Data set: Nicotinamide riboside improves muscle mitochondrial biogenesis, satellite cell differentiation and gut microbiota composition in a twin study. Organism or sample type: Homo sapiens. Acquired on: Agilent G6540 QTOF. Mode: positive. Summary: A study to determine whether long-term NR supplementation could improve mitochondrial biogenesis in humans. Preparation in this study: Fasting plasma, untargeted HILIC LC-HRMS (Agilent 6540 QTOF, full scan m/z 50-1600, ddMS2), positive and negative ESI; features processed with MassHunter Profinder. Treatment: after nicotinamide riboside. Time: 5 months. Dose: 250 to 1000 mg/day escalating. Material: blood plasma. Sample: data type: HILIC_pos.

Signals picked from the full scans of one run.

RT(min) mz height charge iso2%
6.56 428.380 3.8e2 - -
6.57 377.324 6.1e2 - -
6.57 226.183 5.1e2 - -
6.57 1113.934 4.9e2 - -
6.57 165.111 4.5e2 - -
6.57 467.082 4.1e2 - -
6.58 164.092 1.1e3 - -
6.58 390.981 9.0e2 - -
6.58 1426.999 4.3e2 - -
6.59 196.062 1.4e3 - -
6.59 809.930 5.0e2 - -
6.60 436.341 1.1e3 - -
6.60 389.973 8.1e2 - -
6.60 276.194 7.9e2 - -
6.61 735.982 9.1e2 - -
6.61 162.113 6.1e2 - -
6.61 311.311 6.0e2 - -
6.61 394.163 5.7e2 - -
6.62 367.991 2.1e3 - -
6.62 199.129 1.0e3 - -
6.62 133.097 7.3e2 - -
6.62 395.353 6.4e2 - -
6.62 325.198 5.9e2 - -
6.62 409.369 4.6e2 - -
6.63 383.984 6.1e2 - -
6.63 584.473 6.1e2 - -
6.63 114.062 5.5e2 - -
6.63 208.133 5.1e2 - -
6.63 541.451 3.8e2 - -
6.64 243.287 5.1e2 - -
6.64 488.950 4.8e2 - -
6.64 316.082 4.7e2 - -
6.64 509.925 4.2e2 - -
6.64 148.077 4.2e2 - -
6.64 538.537 4.1e2 - -
6.65 204.154 1.1e3 - -
6.65 103.050 4.7e2 - -
6.65 170.129 4.5e2 - -
6.65 141.959 3.9e2 - -
6.66 146.079 5.5e2 - -
